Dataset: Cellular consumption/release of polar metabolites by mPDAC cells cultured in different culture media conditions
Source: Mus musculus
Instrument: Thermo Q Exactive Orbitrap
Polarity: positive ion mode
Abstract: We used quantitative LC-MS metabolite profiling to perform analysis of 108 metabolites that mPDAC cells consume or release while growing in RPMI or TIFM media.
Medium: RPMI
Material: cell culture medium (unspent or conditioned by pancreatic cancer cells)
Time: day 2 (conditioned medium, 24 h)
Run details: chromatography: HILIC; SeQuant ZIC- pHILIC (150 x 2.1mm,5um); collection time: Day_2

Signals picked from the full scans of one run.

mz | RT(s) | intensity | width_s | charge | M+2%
104.427 | 881 | 1.7e5 | 23 | - | -
74.209 | 881 | 1.7e5 | 14 | - | -
384.585 | 881 | 1.7e5 | 18 | - | -
82.284 | 881 | 1.7e5 | 6 | - | -
74.226 | 881 | 1.6e5 | 25 | - | -
98.808 | 881 | 1.6e5 | 27 | - | -
93.018 | 881 | 1.5e5 | 24 | - | -
74.852 | 881 | 1.5e5 | 17 | - | -
87.603 | 881 | 1.4e5 | 21 | - | -
463.569 | 881 | 1.4e5 | 6 | - | -
140.854 | 881 | 1.3e5 | 13 | - | -
90.458 | 881 | 1.3e5 | 15 | - | -
98.782 | 881 | 1.2e5 | 13 | - | -
82.647 | 881 | 1.2e5 | 33 | - | -
102.385 | 881 | 1.2e5 | 26 | - | -
74.189 | 881 | 1.0e5 | 18 | - | -
175.180 | 882 | 4.1e5 | 20 | - | -
175.154 | 882 | 3.3e5 | 25 | - | -
253.097 | 882 | 2.8e5 | 44 | - | -
74.024 | 882 | 2.7e5 | 19 | - | -
377.234 | 882 | 2.6e5 | 18 | - | -
136.105 | 882 | 1.9e5 | 29 | - | -
107.608 | 882 | 1.7e5 | 21 | - | -
98.002 | 882 | 1.7e5 | 17 | - | -
340.995 | 882 | 1.7e5 | 11 | - | -
138.029 | 882 | 1.5e5 | 14 | - | -
90.042 | 882 | 1.4e5 | 33 | - | -
74.540 | 882 | 1.3e5 | 23 | - | -
109.253 | 882 | 1.2e5 | 17 | - | -
182.146 | 883 | 3.6e5 | 26 | - | -
181.162 | 883 | 3.3e5 | 21 | - | -
159.603 | 883 | 2.7e5 | 8 | - | -
168.775 | 883 | 2.2e5 | 26 | - | -
250.888 | 883 | 1.9e5 | 13 | - | -
119.328 | 883 | 1.9e5 | 29 | - | -
463.888 | 883 | 1.8e5 | 10 | - | -
221.040 | 883 | 1.7e5 | 30 | - | -
97.533 | 883 | 1.7e5 | 27 | - | -
360.175 | 883 | 1.7e5 | 12 | - | -
149.337 | 883 | 1.6e5 | 29 | - | -
469.807 | 883 | 1.5e5 | 25 | - | -
115.973 | 883 | 1.4e5 | 10 | - | -
72.399 | 883 | 1.3e5 | 17 | - | -
86.032 | 883 | 1.1e5 | 20 | - | -
157.109 | 884 | 4.2e5 | 29 | - | -
159.545 | 884 | 3.6e5 | 8 | - | -
175.085 | 884 | 3.2e5 | 12 | - | -
179.133 | 884 | 2.5e5 | 32 | - | -
464.167 | 884 | 2.0e5 | 7 | - | -
245.197 | 884 | 1.7e5 | 14 | - | -
214.100 | 884 | 1.6e5 | 17 | - | -
566.677 | 884 | 1.5e5 | 11 | - | -
160.181 | 884 | 1.2e5 | 7 | - | -
586.859 | 886 | 1.7e5 | 8 | - | -
224.316 | 886 | 1.3e5 | 8 | - | -
138.015 | 886 | 1.3e5 | 19 | - | -
384.581 | 887 | 1.5e5 | 18 | - | -
103.912 | 887 | 1.1e5 | 13 | - | -
424.102 | 888 | 3.0e5 | 6 | - | -
98.817 | 888 | 1.2e5 | 13 | - | -
133.820 | 888 | 1.1e5 | 13 | - | -
131.130 | 889 | 1.5e5 | 37 | - | -
340.595 | 889 | 1.5e5 | 12 | 3 | -
85.200 | 889 | 1.2e5 | 12 | - | -
143.322 | 889 | 9.6e4 | 11 | - | -
259.076 | 890 | 1.4e5 | 10 | - | -
178.127 | 890 | 1.4e5 | 13 | - | -
134.082 | 890 | 1.1e5 | 16 | - | -
78.099 | 890 | 9.5e4 | 8 | - | -
88.789 | 890 | 7.9e4 | 18 | - | -
865.313 | 892 | 1.8e5 | 14 | - | -
159.485 | 892 | 1.3e5 | 10 | - | -
119.962 | 892 | 9.4e4 | 10 | - | -
150.226 | 892 | 8.5e4 | 18 | - | -
113.827 | 892 | 8.5e4 | 8 | - | -
155.107 | 893 | 1.4e5 | 10 | - | -
332.186 | 893 | 1.4e5 | 21 | - | -
312.401 | 893 | 1.0e5 | 12 | - | -
238.200 | 893 | 7.4e4 | 12 | - | -
74.079 | 894 | 1.7e5 | 12 | - | -
149.024 | 894 | 1.2e5 | 18 | - | -
175.068 | 895 | 1.4e5 | 10 | - | -
638.187 | 895 | 1.3e5 | 22 | - | -
121.088 | 895 | 1.2e5 | 5 | - | -
158.082 | 895 | 1.0e5 | 13 | - | -
130.864 | 895 | 8.9e4 | 8 | - | -
74.208 | 895 | 5.7e4 | 13 | - | -
411.559 | 896 | 8.8e4 | 13 | - | -
239.149 | 896 | 6.5e4 | 14 | - | -
85.182 | 896 | 6.5e4 | 11 | - | -
168.069 | 896 | 6.0e4 | 16 | - | -
175.148 | 899 | 2.3e5 | 5 | - | -
85.202 | 899 | 5.0e4 | 8 | - | -
424.010 | 900 | 7.2e4 | 12 | - | -
175.072 | 900 | 6.2e4 | 16 | - | -
662.499 | 902 | 8.8e4 | 19 | - | -
159.605 | 902 | 7.7e4 | 18 | - | -
175.156 | 902 | 5.3e4 | 8 | - | -
73.064 | 902 | 5.2e4 | 19 | - | -
159.546 | 904 | 1.9e5 | 13 | - | -
301.951 | 904 | 5.9e4 | 13 | - | -
163.129 | 904 | 5.5e4 | 11 | - | -
175.098 | 905 | 2.3e5 | 10 | - | -
181.163 | 905 | 8.6e4 | 11 | - | -
469.809 | 905 | 5.8e4 | 8 | - | -
259.191 | 905 | 4.7e4 | 6 | - | -
159.541 | 906 | 7.1e4 | 8 | - | -
463.572 | 906 | 6.7e4 | 8 | - | -
225.124 | 907 | 6.0e4 | 7 | - | -
175.060 | 908 | 5.6e4 | 7 | - | -
142.948 | 910 | 1.0e5 | 66 | - | -
157.109 | 911 | 1.1e5 | 11 | - | -
212.106 | 911 | 7.7e4 | 12 | - | -
228.124 | 911 | 6.5e4 | 16 | - | -
74.079 | 911 | 5.9e4 | 16 | - | -
153.133 | 912 | 6.0e4 | 17 | - | -
70.065 | 914 | 2.4e5 | 8 | - | -
138.092 | 916 | 5.1e4 | 11 | - | -
259.171 | 919 | 8.8e4 | 28 | - | -
159.541 | 922 | 6.4e4 | 12 | - | -
175.112 | 923 | 2.8e5 | 24 | - | -
70.065 | 923 | 1.3e5 | 11 | - | -
212.106 | 926 | 7.3e4 | 10 | - | -
181.148 | 926 | 7.2e4 | 12 | - | -
424.105 | 926 | 5.3e4 | 10 | - | -
212.085 | 935 | 6.9e4 | 36 | - | -
213.095 | 939 | 5.6e4 | 64 | - | -
104.067 | 943 | 5.1e4 | 40 | - | -
212.106 | 947 | 7.2e4 | 17 | - | -
284.871 | 951 | 6.1e4 | 21 | - | -
212.105 | 953 | 6.4e4 | 19 | - | -
257.934 | 954 | 2.4e5 | 19 | - | -
274.960 | 956 | 9.7e4 | 21 | - | -
262.889 | 957 | 8.1e4 | 17 | - | -
337.900 | 958 | 5.2e4 | 18 | - | -
